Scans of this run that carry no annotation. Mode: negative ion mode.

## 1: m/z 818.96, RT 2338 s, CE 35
797.22 100

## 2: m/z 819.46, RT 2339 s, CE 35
788.31 5
797.29 100
798.07 18
810.26 6

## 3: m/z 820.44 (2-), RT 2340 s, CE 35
655.86 9
670.94 91
671.59 7
679.96 100
796.38 16
797.44 34
798.14 22
802.49 62
811.52 5
1045.55 23

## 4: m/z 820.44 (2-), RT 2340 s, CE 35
559.30 6
656.13 11
671.10 89
680.12 100
796.70 15
798.16 12
802.36 37
803.00 35
811.43 15
1045.56 18
1046.54 8

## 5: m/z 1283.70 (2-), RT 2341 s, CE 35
1035.24 4
1230.91 17
1239.92 28
1252.85 48
1261.87 100

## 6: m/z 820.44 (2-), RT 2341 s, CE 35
559.32 6
656.30 7
662.21 4
671.17 84
671.95 11
680.16 100
681.07 14
796.82 21
798.39 4
802.74 56
803.49 12
811.56 40
1045.58 11
1046.58 10

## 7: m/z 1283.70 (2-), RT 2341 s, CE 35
1013.69 6
1231.03 20
1231.72 5
1237.91 7
1239.97 27
1240.72 10
1246.88 5
1252.40 7
1253.13 63
1259.82 5
1261.62 55
1262.27 100
1265.91 4

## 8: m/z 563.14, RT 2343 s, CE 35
353.23 33
383.15 31
413.26 6
425.14 8
443.16 100
455.24 7
473.17 85
485.26 7
503.20 38
545.18 24

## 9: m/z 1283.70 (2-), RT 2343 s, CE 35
1013.08 5
1230.93 15
1239.87 23
1246.87 5
1252.88 44
1261.85 100

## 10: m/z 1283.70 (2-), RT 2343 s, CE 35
991.35 4
1013.64 5
1035.38 6
1230.74 8
1231.38 14
1238.03 8
1239.99 31
1240.74 9
1246.97 6
1252.62 23
1253.31 57
1260.29 4
1261.69 58
1262.33 100

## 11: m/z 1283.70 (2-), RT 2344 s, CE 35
1013.09 7
1217.69 4
1230.60 18
1239.62 27
1246.67 6
1252.58 53
1261.62 100

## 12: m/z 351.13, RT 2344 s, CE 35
101.01 5
112.97 8
231.10 9
249.07 100
333.11 16

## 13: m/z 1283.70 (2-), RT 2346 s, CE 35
1013.23 8
1215.87 4
1230.93 17
1237.86 4
1239.90 28
1252.64 27
1253.25 21
1261.96 100

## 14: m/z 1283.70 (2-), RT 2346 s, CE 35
1035.09 5
1230.65 13
1237.53 7
1239.65 24
1246.73 5
1252.63 51
1261.60 100
1986.08 10

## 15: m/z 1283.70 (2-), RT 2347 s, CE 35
1013.36 7
1230.60 5
1231.30 11
1237.87 5
1239.67 11
1240.39 20
1246.93 5
1252.64 23
1253.28 40
1261.89 100
1262.65 21

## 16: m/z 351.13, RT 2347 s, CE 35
113.01 9
231.14 10
249.06 100
333.14 16

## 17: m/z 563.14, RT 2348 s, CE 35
353.21 38
383.17 39
413.28 9
425.27 11
443.16 100
455.22 6
473.18 95
485.18 9
503.18 53
527.14 4
533.30 5
545.25 29

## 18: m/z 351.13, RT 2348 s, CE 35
112.99 9
231.06 9
249.05 100
333.22 17

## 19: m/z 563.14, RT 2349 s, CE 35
353.14 35
354.23 8
383.22 33
384.21 7
413.20 8
425.21 8
443.17 100
444.14 22
455.23 5
473.17 95
474.23 23
485.21 7
503.20 49
504.19 12
545.20 28
546.28 7

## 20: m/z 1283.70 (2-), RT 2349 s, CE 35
1012.99 8
1035.14 4
1230.61 14
1237.69 6
1239.70 27
1246.67 7
1252.65 41
1259.64 6
1261.61 100
1265.52 7
1987.08 15

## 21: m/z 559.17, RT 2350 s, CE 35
160.12 4
174.95 28
192.99 7
337.20 27
341.19 5
499.20 78
517.22 100

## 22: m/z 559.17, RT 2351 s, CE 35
160.05 7
175.00 24
193.08 9
337.17 26
499.18 90
517.21 100

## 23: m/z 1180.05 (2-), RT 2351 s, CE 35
653.34 4
1156.33 9
1165.26 100

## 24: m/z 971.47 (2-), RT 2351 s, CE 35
712.56 5
915.59 5
916.74 63
917.76 20
923.43 6
932.82 27
938.64 25
939.71 5
949.77 100
954.46 10
955.16 6
1152.44 7

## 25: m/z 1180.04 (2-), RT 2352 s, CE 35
653.35 6
1150.04 7
1155.45 9
1156.21 7
1161.26 6
1164.96 100
1658.67 4

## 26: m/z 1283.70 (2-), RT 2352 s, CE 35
986.09 6
991.81 7
1014.11 7
1035.91 6
1148.36 4
1149.85 6
1163.75 7
1189.03 9
1192.80 7
1219.54 8
1231.71 7
1232.32 8
1238.79 18
1240.85 51
1248.54 6
1253.81 100
1260.63 11
1261.24 9
1262.50 73
1263.24 57
1266.48 4

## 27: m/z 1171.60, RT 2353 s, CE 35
1083.43 9
1097.50 9
1109.44 8
1127.50 100
1141.65 9
1153.51 8

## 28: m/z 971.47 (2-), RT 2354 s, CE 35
765.24 6
915.73 9
916.59 58
917.57 18
923.64 9
932.46 34
933.68 6
938.45 15
939.33 5
949.56 100
952.91 4
954.46 12
956.02 6
1152.45 5

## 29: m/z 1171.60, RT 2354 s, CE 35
1083.51 7
1084.59 8
1097.48 11
1098.56 6
1127.48 100
1128.51 64
1141.48 10
1142.63 6
1153.59 8
1154.66 5

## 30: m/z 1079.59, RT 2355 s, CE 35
727.34 18
1034.68 5
1061.50 100

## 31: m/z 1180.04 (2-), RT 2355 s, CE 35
1150.27 6
1156.37 8
1165.25 100

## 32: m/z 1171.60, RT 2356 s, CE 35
1083.42 10
1097.55 10
1109.45 4
1127.52 100
1141.42 12
1153.54 6

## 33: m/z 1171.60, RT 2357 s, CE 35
1083.49 9
1084.58 8
1097.55 10
1098.57 9
1127.52 100
1128.57 67
1141.53 11
1142.53 7
1153.58 9
1154.47 5

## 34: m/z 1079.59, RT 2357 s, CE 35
727.48 17
1034.24 4
1035.52 7
1057.02 5
1061.43 100

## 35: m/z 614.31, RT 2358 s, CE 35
356.30 12
452.34 11
453.29 13
470.41 100
494.53 8
524.37 63
536.26 7
551.29 10
554.21 21
560.17 4
568.18 10
578.35 10
592.44 6
595.34 5
596.27 17
597.36 12

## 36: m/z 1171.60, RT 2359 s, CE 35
1083.64 7
1097.59 9
1109.51 7
1127.01 5
1127.62 100
1141.42 14
1148.83 4
1153.60 7

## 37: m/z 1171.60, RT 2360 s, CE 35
1083.58 9
1084.58 14
1097.53 10
1098.61 10
1109.68 7
1127.50 97
1128.52 100
1141.42 10
1142.67 13
1153.42 6
1154.45 10

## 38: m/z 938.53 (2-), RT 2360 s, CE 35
758.60 4
894.72 32
901.52 10
907.50 5
916.72 100
923.45 9
924.09 4

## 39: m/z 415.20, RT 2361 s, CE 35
300.22 100
371.32 8

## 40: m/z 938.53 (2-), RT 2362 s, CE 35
758.74 5
894.73 39
901.52 9
902.16 6
907.46 8
908.15 4
916.70 100
923.71 17

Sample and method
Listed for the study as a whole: food metagenome, blank sample
Acquired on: LTQ-FT (Thermo Fisher Scientific)
Sample: food: Bread; organism: food metagenome
Study: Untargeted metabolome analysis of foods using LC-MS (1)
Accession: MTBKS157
